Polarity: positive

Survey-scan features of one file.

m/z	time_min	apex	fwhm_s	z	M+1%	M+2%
157.078	17.13	4.8e1	3	-	-	-
103.955	17.13	2.5e1	16	-	-	-
774.753	17.13	2.3e1	4	-	-	-
517.430	17.13	2.2e1	10	-	-	-
495.460	17.13	2.1e1	3	-	-	-
498.891	17.14	6.9e1	13	-	-	-
555.544	17.14	4.8e1	7	-	-	-
714.669	17.14	4.4e1	15	-	-	-
401.927	17.14	3.0e1	6	-	-	-
478.419	17.14	2.3e1	7	-	-	-
560.499	17.15	7.5e1	16	-	-	-
645.584	17.15	7.0e1	10	-	-	-
510.483	17.15	6.6e1	14	-	-	-
589.527	17.15	6.4e1	7	-	-	-
496.473	17.15	5.2e1	8	-	-	-
498.488	17.15	4.8e1	5	-	-	-
627.547	17.15	4.5e1	8	-	-	-
598.511	17.15	4.1e1	4	-	-	-
533.470	17.15	3.7e1	5	-	-	-
736.703	17.15	3.6e1	5	-	-	-
519.446	17.15	2.6e1	9	-	-	-
614.539	17.16	7.0e1	16	-	-	-
498.884	17.16	5.1e1	13	-	-	-
520.474	17.16	5.0e1	8	-	-	-
559.485	17.16	3.6e1	7	-	-	-
513.508	17.16	2.6e1	5	-	-	-
783.699	17.16	1.9e1	4	-	-	-
880.736	17.16	1.5e1	5	-	-	-
645.597	17.17	7.1e1	6	-	-	-
413.265	17.17	6.8e1	3	-	-	-
651.642	17.17	6.6e1	5	-	-	-
551.517	17.17	5.8e1	11	-	-	-
689.644	17.17	5.6e1	3	-	-	-
758.734	17.17	3.1e1	8	-	-	-
921.715	17.17	2.7e1	3	-	-	-
103.952	17.17	2.5e1	9	-	-	-
923.763	17.17	2.2e1	4	-	-	-
243.933	17.17	2.0e1	6	-	-	-
702.659	17.17	7.7e1	24	-	-	-
670.603	17.17	6.8e1	16	-	-	-
528.525	17.17	4.2e1	3	-	-	-
685.606	17.17	3.6e1	6	-	-	-
482.442	17.17	3.2e1	6	-	-	-
741.845	17.17	2.4e1	8	-	-	-
702.844	17.18	6.0e1	9	-	-	-
406.324	17.18	4.9e1	7	-	-	-
724.684	17.18	3.9e1	7	-	-	-
535.488	17.18	3.8e1	3	-	-	-
129.983	17.18	3.7e1	7	-	-	-
492.439	17.18	3.4e1	6	-	-	-
509.483	17.18	3.0e1	7	-	-	-
466.425	17.18	2.4e1	8	-	-	-
739.653	17.18	1.9e1	8	-	-	-
690.665	17.19	8.1e1	9	-	-	-
617.565	17.19	7.3e1	4	-	-	-
655.575	17.19	7.0e1	10	-	-	-
522.480	17.19	6.9e1	4	-	-	-
339.331	17.19	6.0e1	3	-	-	-
711.643	17.19	2.9e1	3	-	-	-
326.875	17.19	2.5e1	4	-	-	-
651.620	17.20	7.5e1	4	-	-	-
633.582	17.20	7.3e1	6	-	-	-
526.519	17.20	6.7e1	4	1	47	-
629.558	17.20	5.6e1	11	-	-	-
547.480	17.20	4.6e1	8	-	-	-
469.910	17.20	4.6e1	2	-	-	-
746.720	17.20	3.8e1	5	-	-	-
655.560	17.20	3.3e1	6	-	-	-
922.736	17.20	2.5e1	6	-	-	-
591.552	17.21	6.9e1	7	-	-	-
512.499	17.21	6.4e1	7	-	-	-
553.533	17.21	6.2e1	8	-	-	-
716.674	17.21	5.6e1	10	-	-	-
601.519	17.21	5.6e1	7	-	-	-
700.657	17.21	4.9e1	6	-	-	-
494.456	17.21	4.1e1	11	-	-	-
708.716	17.21	4.0e1	3	-	-	-
484.465	17.21	3.0e1	6	-	-	-
743.686	17.21	3.0e1	8	-	-	-
808.755	17.21	2.4e1	3	-	-	-
922.715	17.21	1.9e1	5	-	-	-
438.380	17.21	1.4e1	3	-	-	-
577.530	17.22	7.3e1	13	-	-	-
566.870	17.22	6.0e1	5	-	-	-
597.591	17.22	5.4e1	2	-	-	-
587.508	17.22	5.2e1	10	-	-	-
795.581	17.22	4.6e1	9	-	-	-
693.692	17.22	3.8e1	2	-	-	-
503.418	17.22	2.5e1	4	-	-	-
524.496	17.23	6.7e1	5	-	-	-
703.660	17.23	4.4e1	6	-	-	-
731.706	17.23	2.3e1	6	-	-	-
407.325	17.23	1.8e1	5	-	-	-
1006.731	17.23	1.7e1	6	-	-	-
603.541	17.23	7.3e1	10	-	-	-
656.592	17.23	7.2e1	14	-	-	-
677.663	17.23	5.4e1	5	-	-	-
549.511	17.23	4.7e1	5	-	-	-
838.806	17.23	4.6e1	14	-	-	-
542.556	17.23	3.8e1	10	-	-	-
